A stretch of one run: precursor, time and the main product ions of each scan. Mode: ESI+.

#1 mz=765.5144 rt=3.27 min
1. 309.2086 : 159
2. 327.2149 : 65
3. 383.2581 : 87
4. 401.2424 : 78
5. 421.2209 : 153
6. 421.3254 : 55
7. 421.3656 : 131
8. 481.2135 : 119
9. 580.5129 : 54
10. 635.4956 : 217
11. 653.5160 : 240
12. 655.5278 : 57
13. 667.5229 : 93
14. 691.4631 : 73
15. 705.4362 : 113
16. 705.4658 : 614
17. 727.5452 : 345
18. 765.5100 : 1000

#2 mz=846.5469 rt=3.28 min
1. 119.0851 : 14
2. 133.0653 : 26
3. 184.0714 : 74
4. 263.1225 : 23
5. 279.1258 : 95
6. 397.2006 : 45
7. 541.1769 : 26
8. 551.2318 : 182
9. 561.1884 : 30
10. 620.3857 : 31
11. 646.4241 : 16
12. 663.4907 : 14
13. 695.2629 : 31
14. 792.4933 : 16
15. 828.5403 : 79
16. 828.5815 : 77
17. 829.3415 : 1000
18. 846.5520 : 697

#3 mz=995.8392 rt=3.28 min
1. 104.1063 : 13
2. 385.2766 : 25
3. 637.5312 : 121
4. 651.5027 : 33
5. 651.5369 : 1000
6. 669.5666 : 17
7. 711.4796 : 137
8. 711.5590 : 262
9. 711.5836 : 128
10. 935.7231 : 294
11. 935.7569 : 20

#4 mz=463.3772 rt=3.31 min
1. 150.9997 : 65
2. 177.0935 : 163
3. 307.2485 : 123
4. 324.9840 : 95
5. 342.0145 : 324
6. 403.1461 : 106
7. 403.3544 : 141
8. 405.2291 : 141
9. 405.2529 : 141
10. 421.2516 : 108
11. 423.2397 : 72
12. 427.3450 : 471
13. 430.0876 : 145
14. 445.3726 : 950
15. 446.1217 : 148
16. 446.2052 : 74
17. 446.2722 : 222
18. 463.3733 : 1000

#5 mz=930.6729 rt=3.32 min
1. 184.0742 : 78
2. 185.0735 : 36
3. 219.1737 : 187
4. 351.3086 : 550
5. 552.3961 : 47
6. 586.3881 : 716
7. 597.3922 : 308
8. 597.4138 : 42
9. 604.3969 : 84
10. 676.4404 : 89
11. 766.4600 : 47
12. 870.5003 : 75
13. 870.5248 : 45
14. 870.5389 : 84
15. 870.5981 : 34
16. 912.6008 : 46
17. 913.4899 : 34
18. 930.6750 : 1000

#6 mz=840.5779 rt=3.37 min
1. 184.0727 : 241
2. 185.0785 : 36
3. 449.3336 : 21
4. 604.3622 : 16
5. 635.2736 : 16
6. 673.4100 : 25
7. 674.4392 : 44
8. 712.4717 : 26
9. 804.5470 : 612
10. 822.5614 : 623
11. 837.8923 : 14
12. 840.5704 : 1000

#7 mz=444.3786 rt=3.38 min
1. 59.0631 : 580
2. 102.1275 : 22
3. 135.1154 : 28
4. 175.9207 : 32
5. 310.2107 : 77
6. 323.2207 : 54
7. 324.2278 : 220
8. 324.2492 : 32
9. 328.2221 : 22
10. 342.2336 : 55
11. 384.2492 : 23
12. 384.2658 : 23
13. 390.2789 : 24
14. 409.3705 : 133
15. 426.3697 : 25
16. 427.3019 : 123
17. 427.3523 : 62
18. 444.3801 : 1000

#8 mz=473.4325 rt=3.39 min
1. 59.0633 : 565
2. 88.0753 : 59
3. 88.1134 : 986
4. 195.0643 : 58
5. 295.1989 : 36
6. 333.2696 : 601
7. 351.2727 : 195
8. 353.2206 : 78
9. 353.2343 : 449
10. 369.0875 : 120
11. 371.2291 : 120
12. 413.0594 : 42
13. 413.2043 : 169
14. 413.2563 : 1000
15. 413.2722 : 444
16. 413.2975 : 211
17. 415.2662 : 254
18. 473.4299 : 890

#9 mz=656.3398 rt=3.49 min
1. 266.1629 : 13
2. 354.1884 : 20
3. 395.1159 : 15
4. 508.1915 : 12
5. 583.2443 : 63
6. 583.2860 : 56
7. 638.3094 : 85
8. 638.3275 : 20
9. 638.3629 : 20
10. 639.3133 : 1000
11. 639.3446 : 526
12. 656.3425 : 373

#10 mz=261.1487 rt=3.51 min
1. 98.9758 : 1000
2. 99.9816 : 177
3. 101.0124 : 31
4. 139.9989 : 266
5. 141.0061 : 157
6. 141.0392 : 435
7. 158.9940 : 223
8. 159.0320 : 237
9. 159.9994 : 348
10. 160.0342 : 105
11. 168.0688 : 108
12. 177.0077 : 180
13. 178.0105 : 167
14. 199.1074 : 29
15. 200.0555 : 118
16. 201.0248 : 148
17. 201.0542 : 133
18. 226.1804 : 125

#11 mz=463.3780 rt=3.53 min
1. 109.0962 : 32
2. 111.1199 : 43
3. 151.0720 : 25
4. 165.0924 : 26
5. 177.0904 : 163
6. 179.0676 : 55
7. 197.0813 : 43
8. 231.1387 : 31
9. 249.1764 : 48
10. 341.0186 : 28
11. 343.1913 : 38
12. 403.3747 : 102
13. 417.3815 : 62
14. 427.3460 : 116
15. 430.0924 : 63
16. 445.3643 : 875
17. 446.1497 : 65
18. 463.3729 : 1000

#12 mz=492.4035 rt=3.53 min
1. 60.0838 : 16
2. 100.1199 : 18
3. 102.1275 : 1000
4. 251.0467 : 162
5. 307.1104 : 213
6. 363.1721 : 344
7. 396.3615 : 18
8. 419.2095 : 27
9. 419.2351 : 158
10. 432.1071 : 37
11. 432.2875 : 28
12. 475.3018 : 348
13. 492.4067 : 392

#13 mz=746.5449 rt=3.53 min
1. 177.0912 : 136
2. 184.0725 : 38
3. 221.1239 : 7
4. 356.3026 : 10
5. 413.2653 : 63
6. 547.3069 : 33
7. 581.1304 : 8
8. 728.5173 : 139
9. 728.5515 : 27
10. 744.1002 : 13
11. 744.1656 : 24
12. 746.5418 : 1000

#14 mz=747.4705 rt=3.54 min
1. 163.1119 : 83
2. 177.0899 : 97
3. 276.0972 : 177
4. 294.1057 : 67
5. 382.1420 : 91
6. 413.2669 : 80
7. 438.2055 : 182
8. 456.2224 : 57
9. 506.1943 : 440
10. 562.2537 : 433
11. 600.3090 : 158
12. 618.3173 : 1000
13. 674.3752 : 319
14. 729.5256 : 215
15. 729.5477 : 92
16. 730.4299 : 123
17. 730.4536 : 127
18. 747.4656 : 465

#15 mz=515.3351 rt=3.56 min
1. 88.1116 : 6
2. 95.0912 : 15
3. 125.1034 : 20
4. 155.0809 : 15
5. 231.1084 : 9
6. 320.8589 : 22
7. 337.2426 : 93
8. 350.8680 : 23
9. 389.2918 : 38
10. 392.2805 : 12
11. 413.2659 : 18
12. 453.1981 : 19
13. 453.3366 : 158
14. 455.3107 : 148
15. 461.5058 : 26
16. 471.3459 : 340
17. 471.3785 : 22
18. 515.3323 : 1000

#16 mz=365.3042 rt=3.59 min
1. 109.1036 : 592
2. 156.9644 : 631
3. 174.9824 : 1000
4. 199.0147 : 711
5. 217.0285 : 557
6. 291.2801 : 430

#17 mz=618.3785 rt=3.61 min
1. 88.1126 : 255
2. 149.0242 : 21
3. 184.0690 : 14
4. 228.1959 : 39
5. 228.2631 : 23
6. 228.2754 : 12
7. 261.1512 : 13
8. 425.3185 : 22
9. 439.2536 : 11
10. 441.3190 : 28
11. 454.1949 : 23
12. 531.2620 : 112
13. 556.2375 : 104
14. 559.1639 : 79
15. 561.1665 : 19
16. 577.2038 : 19
17. 583.4239 : 13
18. 618.3774 : 1000

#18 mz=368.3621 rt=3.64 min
1. 57.0741 : 30
2. 59.0630 : 1000
3. 88.1063 : 25
4. 119.0901 : 44
5. 121.0262 : 44
6. 133.0990 : 61
7. 149.0233 : 274
8. 159.1151 : 101
9. 273.2545 : 44
10. 309.2785 : 47
11. 333.2007 : 316
12. 333.3151 : 49
13. 351.2131 : 100
14. 351.2322 : 125
15. 351.3261 : 50

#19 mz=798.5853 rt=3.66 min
1. 113.1335 : 22
2. 149.0225 : 191
3. 167.0337 : 59
4. 184.0733 : 62
5. 261.1477 : 42
6. 279.1570 : 81
7. 391.2843 : 1000
8. 408.3134 : 40
9. 630.4153 : 19
10. 762.5399 : 42
11. 780.5511 : 279

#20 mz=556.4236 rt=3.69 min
1. 119.0808 : 20
2. 133.0627 : 130
3. 166.1067 : 24
4. 177.0915 : 739
5. 224.0612 : 36
6. 225.1273 : 36
7. 269.0154 : 40
8. 283.0435 : 20
9. 357.0737 : 57
10. 371.2055 : 111
11. 371.2315 : 59
12. 373.0968 : 147
13. 387.3029 : 12
14. 405.2121 : 12
15. 496.2287 : 27
16. 514.2327 : 28
17. 539.2879 : 85
18. 556.4273 : 1000

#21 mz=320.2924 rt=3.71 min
1. 88.1103 : 20
2. 98.9751 : 127
3. 159.0002 : 226
4. 159.0317 : 20
5. 177.0053 : 29
6. 200.0216 : 92
7. 216.9400 : 64
8. 285.1689 : 110
9. 320.2932 : 1000

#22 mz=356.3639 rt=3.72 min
1. 59.0626 : 925
2. 59.0886 : 15
3. 95.0822 : 56
4. 123.1227 : 85
5. 149.0207 : 140
6. 161.0892 : 48
7. 227.1221 : 115
8. 249.1773 : 120
9. 253.1335 : 121
10. 253.1491 : 182
11. 298.3151 : 1000
12. 339.2414 : 141
13. 339.3202 : 562

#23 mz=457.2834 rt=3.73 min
1. 155.0286 : 54
2. 173.0455 : 110
3. 198.9897 : 20
4. 285.1664 : 151
5. 289.1014 : 38
6. 303.1869 : 20
7. 323.2255 : 614
8. 337.2419 : 167
9. 341.2375 : 308
10. 345.1610 : 63
11. 355.2451 : 22
12. 355.2584 : 73
13. 397.2906 : 1000
14. 401.2226 : 154
15. 415.2704 : 54
16. 415.3087 : 258
17. 440.2642 : 24
18. 457.2828 : 821

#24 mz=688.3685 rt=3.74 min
1. 105.0726 : 119
2. 149.0262 : 212
3. 261.1524 : 110
4. 271.1329 : 70
5. 279.1561 : 108
6. 285.1794 : 99
7. 298.3058 : 44
8. 381.1910 : 53
9. 391.2864 : 614
10. 395.2002 : 71
11. 411.2015 : 52
12. 431.2290 : 392
13. 511.2440 : 162
14. 533.2723 : 47
15. 549.2642 : 156
16. 551.2872 : 595
17. 671.3499 : 743
18. 688.3686 : 1000

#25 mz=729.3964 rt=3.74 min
1. 59.0611 : 51
2. 184.0796 : 32
3. 339.2622 : 18
4. 371.2253 : 28
5. 606.2183 : 12
6. 616.1677 : 24
7. 623.1890 : 36
8. 669.1282 : 136
9. 729.3912 : 1000

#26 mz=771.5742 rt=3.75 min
1. 184.0732 : 56
2. 301.1395 : 17
3. 381.2937 : 58
4. 413.2655 : 1000
5. 753.5291 : 215
6. 771.5644 : 316

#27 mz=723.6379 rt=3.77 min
1. 59.0632 : 19
2. 88.1102 : 48
3. 88.1152 : 31
4. 89.1199 : 29
5. 364.3294 : 36
6. 365.1466 : 117
7. 365.3233 : 1000
8. 413.2851 : 57
9. 414.2733 : 38
10. 483.2590 : 21
11. 513.2469 : 21
12. 531.2647 : 25
13. 557.9178 : 33
14. 581.3493 : 45
15. 637.3418 : 47
16. 663.3265 : 85
17. 663.4193 : 85
18. 692.2272 : 49

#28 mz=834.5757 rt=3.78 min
1. 219.1738 : 26
2. 336.1898 : 27
3. 470.2271 : 24
4. 498.2945 : 26
5. 526.2903 : 20
6. 554.3582 : 18
7. 576.2714 : 81
8. 599.3799 : 21
9. 604.3380 : 22
10. 632.3323 : 90
11. 660.3995 : 65
12. 688.3936 : 71
13. 705.4200 : 21
14. 716.4583 : 29
15. 761.4872 : 132
16. 772.5195 : 33
17. 817.5453 : 1000
18. 834.5710 : 318

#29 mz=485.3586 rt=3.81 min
1. 59.0603 : 7
2. 172.9396 : 19
3. 172.9817 : 125
4. 214.9876 : 147
5. 215.0065 : 28
6. 276.9875 : 79
7. 339.0250 : 35
8. 365.2749 : 36
9. 425.2608 : 20
10. 470.3350 : 62
11. 485.3575 : 1000

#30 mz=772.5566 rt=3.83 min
1. 184.0727 : 237
2. 382.3179 : 11
3. 414.2740 : 33
4. 712.3364 : 15
5. 754.5376 : 1000
6. 772.5463 : 762

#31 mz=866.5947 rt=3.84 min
1. 124.9951 : 10
2. 184.0727 : 208
3. 683.5237 : 12
4. 698.4300 : 9
5. 740.4660 : 10
6. 740.4909 : 10
7. 804.4436 : 10
8. 807.5057 : 18
9. 830.5624 : 720
10. 845.8700 : 18
11. 848.5717 : 839
12. 866.5851 : 1000

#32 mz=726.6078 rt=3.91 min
1. 113.1317 : 28
2. 149.0231 : 306
3. 167.0356 : 98
4. 261.1486 : 47
5. 279.1606 : 95
6. 335.1232 : 22
7. 335.2256 : 45
8. 336.1265 : 34
9. 390.0293 : 26
10. 391.2845 : 1000
11. 397.2900 : 69
12. 398.2991 : 39
13. 414.2590 : 32
14. 416.2896 : 12
15. 416.3183 : 20
16. 666.4505 : 66
17. 709.3907 : 21
18. 726.6062 : 99

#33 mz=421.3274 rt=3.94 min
1. 172.9406 : 23
2. 198.9559 : 6
3. 214.9551 : 46
4. 240.9827 : 24
5. 256.9568 : 25
6. 257.0005 : 101
7. 275.0119 : 129
8. 300.9983 : 27
9. 319.0051 : 21
10. 361.0130 : 15
11. 368.3385 : 15
12. 386.3453 : 23
13. 403.2528 : 32
14. 421.3282 : 1000

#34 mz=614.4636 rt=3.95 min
1. 133.0637 : 32
2. 177.0905 : 378
3. 221.1139 : 5
4. 415.2203 : 17
5. 415.2399 : 44
6. 415.2811 : 21
7. 448.9542 : 6
8. 555.1782 : 6
9. 597.3555 : 6
10. 614.4637 : 1000

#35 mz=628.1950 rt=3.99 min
1. 207.0314 : 43
2. 223.0632 : 214
3. 241.0721 : 38
4. 267.0005 : 150
5. 281.0498 : 156
6. 285.0090 : 46
7. 297.0833 : 88
8. 299.0622 : 50
9. 341.0182 : 145
10. 355.0707 : 898
11. 359.0245 : 25
12. 371.1017 : 1000
13. 429.0891 : 134
14. 445.1194 : 267
15. 593.1581 : 87
16. 611.1693 : 46
17. 611.3267 : 31
18. 628.1967 : 699

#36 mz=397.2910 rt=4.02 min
1. 109.0986 : 31
2. 149.0217 : 144
3. 150.0278 : 74
4. 155.0311 : 173
5. 173.0409 : 283
6. 216.9520 : 34
7. 256.9620 : 64
8. 262.1611 : 34
9. 266.9166 : 41
10. 285.1664 : 232
11. 303.1819 : 72
12. 337.2046 : 26
13. 337.3296 : 31
14. 355.2491 : 27
15. 379.2914 : 45
16. 380.2149 : 124
17. 380.3444 : 28
18. 397.2920 : 1000

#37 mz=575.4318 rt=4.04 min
1. 133.1046 : 33
2. 161.1274 : 47
3. 189.0792 : 23
4. 189.1685 : 23
5. 190.9274 : 23
6. 207.0839 : 56
7. 257.2282 : 26
8. 305.0546 : 21
9. 306.8920 : 22
10. 369.2917 : 24
11. 369.3506 : 1000
12. 370.3468 : 24
13. 413.2678 : 85
14. 515.2331 : 28
15. 515.3132 : 74
16. 515.4029 : 28
17. 558.3682 : 29
18. 558.4565 : 39

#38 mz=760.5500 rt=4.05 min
1. 184.0726 : 297
2. 219.1738 : 13
3. 370.3692 : 17
4. 391.2800 : 14
5. 425.3608 : 19
6. 525.2770 : 17
7. 631.3251 : 17
8. 687.3970 : 19
9. 742.5362 : 1000
10. 743.5479 : 15
11. 758.1375 : 12
12. 760.5508 : 770

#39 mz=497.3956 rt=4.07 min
1. 59.0638 : 492
2. 59.0916 : 89
3. 88.1132 : 109
4. 283.1721 : 587
5. 284.1645 : 784
6. 289.0351 : 198
7. 332.9180 : 318
8. 357.2369 : 220
9. 462.3972 : 1000

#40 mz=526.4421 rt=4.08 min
1. 59.0621 : 182
2. 88.1130 : 1000
3. 89.0164 : 59
4. 89.0613 : 28
5. 104.1101 : 21
6. 133.0833 : 106
7. 136.0632 : 75
8. 150.9959 : 17
9. 177.1122 : 46
10. 177.1189 : 61
11. 184.0721 : 47
12. 221.1431 : 21
13. 283.1745 : 23
14. 327.2009 : 757
15. 413.2652 : 164
16. 508.3261 : 62
17. 509.2207 : 31
18. 509.4069 : 283

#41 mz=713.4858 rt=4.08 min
1. 163.1133 : 84
2. 219.1737 : 321
3. 413.2682 : 48
4. 416.1461 : 48
5. 472.1912 : 19
6. 472.2180 : 130
7. 521.2096 : 45
8. 528.2698 : 301
9. 584.3206 : 62
10. 584.3470 : 21
11. 640.3661 : 7
12. 640.4019 : 22
13. 653.1257 : 23
14. 653.2862 : 15
15. 696.4587 : 23
16. 713.4860 : 1000

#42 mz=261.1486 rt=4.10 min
1. 54.9919 : 68
2. 98.9765 : 1000
3. 99.9819 : 395
4. 116.9866 : 112
5. 140.0029 : 217
6. 141.0057 : 164
7. 141.0370 : 95
8. 158.0106 : 58
9. 158.9982 : 362
10. 159.0341 : 58
11. 159.0475 : 87
12. 160.0065 : 145
13. 160.0288 : 58
14. 160.0404 : 29
15. 177.0081 : 120
16. 243.1357 : 107

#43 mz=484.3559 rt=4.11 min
1. 175.0157 : 123
2. 231.0784 : 148
3. 287.1442 : 16
4. 355.2028 : 331
5. 411.2661 : 1000
6. 467.3281 : 62
7. 484.3571 : 133

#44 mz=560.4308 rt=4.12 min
1. 89.0602 : 18
2. 109.1028 : 20
3. 135.1178 : 33
4. 147.1193 : 31
5. 161.1303 : 42
6. 170.1335 : 12
7. 189.1666 : 13
8. 203.1796 : 13
9. 215.1798 : 21
10. 243.2133 : 103
11. 369.3510 : 1000
12. 399.2747 : 85
13. 407.1873 : 19
14. 441.3315 : 59
15. 525.3882 : 22
16. 560.4290 : 495

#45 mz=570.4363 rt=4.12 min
1. 102.1266 : 18
2. 103.1359 : 5
3. 105.0770 : 5
4. 133.0648 : 46
5. 133.0844 : 14
6. 177.0909 : 479
7. 371.2096 : 133
8. 383.3354 : 21
9. 535.4798 : 18
10. 553.4053 : 33
11. 553.4722 : 17
12. 570.4396 : 1000

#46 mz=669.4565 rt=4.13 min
1. 59.0633 : 38
2. 219.1753 : 1000
3. 279.0967 : 204
4. 511.2171 : 22
5. 539.2646 : 68
6. 596.3485 : 48
7. 596.3677 : 346
8. 616.1708 : 97
9. 669.4617 : 500

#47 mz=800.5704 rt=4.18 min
1. 149.0231 : 56
2. 150.0272 : 21
3. 167.0338 : 22
4. 184.0732 : 191
5. 279.1599 : 18
6. 280.1626 : 17
7. 391.2838 : 118
8. 392.2873 : 199
9. 393.2911 : 119
10. 764.5593 : 24
11. 782.5681 : 1000
12. 800.5750 : 558

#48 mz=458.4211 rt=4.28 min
1. 71.0875 : 17
2. 88.1136 : 1000
3. 147.1189 : 32
4. 173.0398 : 85
5. 174.0435 : 65
6. 184.0692 : 36
7. 247.2060 : 42
8. 275.9499 : 33
9. 286.1703 : 98
10. 337.1458 : 37
11. 397.2953 : 164
12. 398.2958 : 626
13. 416.3093 : 200
14. 423.3437 : 69
15. 423.3772 : 96
16. 441.3230 : 51
17. 441.3580 : 47
18. 458.4178 : 574

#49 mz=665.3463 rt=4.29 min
1. 59.0509 : 15
2. 119.0861 : 188
3. 133.0653 : 126
4. 173.1568 : 73
5. 175.1301 : 27
6. 235.1487 : 31
7. 237.1613 : 244
8. 307.1154 : 102
9. 429.1873 : 69
10. 506.3516 : 30
11. 607.4537 : 49
12. 656.4929 : 86
13. 665.3405 : 1000

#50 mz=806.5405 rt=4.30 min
1. 184.0724 : 113
2. 399.2500 : 13
3. 413.2644 : 10
4. 414.2708 : 13
5. 415.2094 : 20
6. 415.2723 : 13
7. 416.2115 : 15
8. 623.4722 : 12
9. 746.3461 : 11
10. 747.4515 : 22
11. 747.4944 : 10
12. 788.5309 : 271
13. 803.9872 : 5
14. 806.5352 : 1000

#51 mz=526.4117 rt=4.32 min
1. 89.0590 : 16
2. 133.0646 : 71
3. 133.0856 : 30
4. 136.0622 : 8
5. 177.0905 : 695
6. 327.1858 : 288
7. 379.1747 : 8
8. 413.2778 : 14
9. 491.3585 : 9
10. 491.4163 : 12
11. 491.4437 : 16
12. 509.3943 : 33
13. 509.4167 : 20
14. 524.7598 : 25
15. 526.4144 : 1000

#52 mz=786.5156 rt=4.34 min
1. 59.0618 : 79
2. 149.0239 : 36
3. 184.0733 : 347
4. 185.0764 : 25
5. 379.2125 : 75
6. 383.3416 : 19
7. 391.2852 : 16
8. 396.2417 : 67
9. 396.2903 : 37
10. 519.3182 : 27
11. 614.4877 : 42
12. 689.5090 : 25
13. 726.4125 : 39
14. 756.5351 : 99
15. 757.5532 : 57
16. 766.4236 : 20
17. 768.5475 : 1000
18. 775.5699 : 40

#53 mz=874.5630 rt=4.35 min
1. 184.0728 : 70
2. 534.2905 : 7
3. 556.2712 : 5
4. 574.2831 : 11
5. 688.4596 : 9
6. 775.5673 : 10
7. 812.5074 : 202
8. 814.5214 : 14
9. 815.5181 : 10
10. 843.5367 : 12
11. 856.5589 : 100
12. 856.5981 : 27
13. 874.5642 : 1000

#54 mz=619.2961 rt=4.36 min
1. 117.0082 : 37
2. 228.1977 : 15
3. 228.2744 : 6
4. 315.0759 : 7
5. 361.1535 : 23
6. 391.2884 : 12
7. 403.0060 : 16
8. 417.2148 : 12
9. 425.8804 : 8
10. 473.2912 : 13
11. 507.1694 : 27
12. 533.2282 : 14
13. 563.2126 : 9
14. 563.2332 : 25
15. 589.2819 : 140
16. 619.2934 : 1000

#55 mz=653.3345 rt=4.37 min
1. 59.0633 : 15
2. 83.0504 : 7
3. 117.0102 : 9
4. 189.0298 : 8
5. 241.0671 : 9
6. 353.1886 : 33
7. 361.0941 : 6
8. 391.1080 : 77
9. 413.2618 : 16
10. 417.1486 : 14
11. 447.1667 : 162
12. 489.2563 : 40
13. 551.1810 : 14
14. 636.4764 : 20
15. 653.3351 : 1000

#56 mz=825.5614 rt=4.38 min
1. 184.0731 : 188
2. 185.0758 : 36
3. 186.0743 : 18
4. 413.2665 : 20
5. 756.5605 : 27
6. 790.5709 : 11
7. 805.5557 : 11
8. 806.5728 : 16
9. 807.5631 : 1000
10. 825.5723 : 959

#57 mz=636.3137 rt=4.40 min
1. 117.0086 : 28
2. 361.1590 : 25
3. 563.2203 : 15
4. 563.2589 : 23
5. 589.2850 : 109
6. 619.2960 : 1000
7. 636.3198 : 170

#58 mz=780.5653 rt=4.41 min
1. 184.0724 : 43
2. 390.3452 : 8
3. 413.2679 : 10
4. 573.4876 : 7
5. 579.4940 : 31
6. 597.5040 : 159
7. 720.3889 : 5
8. 721.4990 : 142
9. 762.5328 : 27
10. 778.0735 : 6
11. 780.5646 : 1000

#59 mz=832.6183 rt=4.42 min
1. 184.0730 : 204
2. 185.0778 : 11
3. 754.1193 : 16
4. 756.5534 : 930
5. 772.9220 : 22
6. 773.5028 : 22
7. 774.5605 : 1000
8. 774.6237 : 16
9. 782.5770 : 11
10. 800.5715 : 44
11. 800.6004 : 55
12. 804.5402 : 105
13. 814.5413 : 116
14. 814.5818 : 138
15. 815.4825 : 17

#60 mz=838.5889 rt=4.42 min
1. 184.0734 : 450
2. 402.1671 : 24
3. 620.3201 : 49
4. 779.4483 : 71
5. 779.4758 : 71
6. 779.5143 : 63
7. 820.5822 : 1000

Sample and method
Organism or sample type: Rattus norvegicus
Run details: method: reversed phase LC-QTOF; material: plasma; feeding state: Fast; genotype: high capacity runner; time: 52 weeks of diet; treatment: caloric restriction 40%
Project: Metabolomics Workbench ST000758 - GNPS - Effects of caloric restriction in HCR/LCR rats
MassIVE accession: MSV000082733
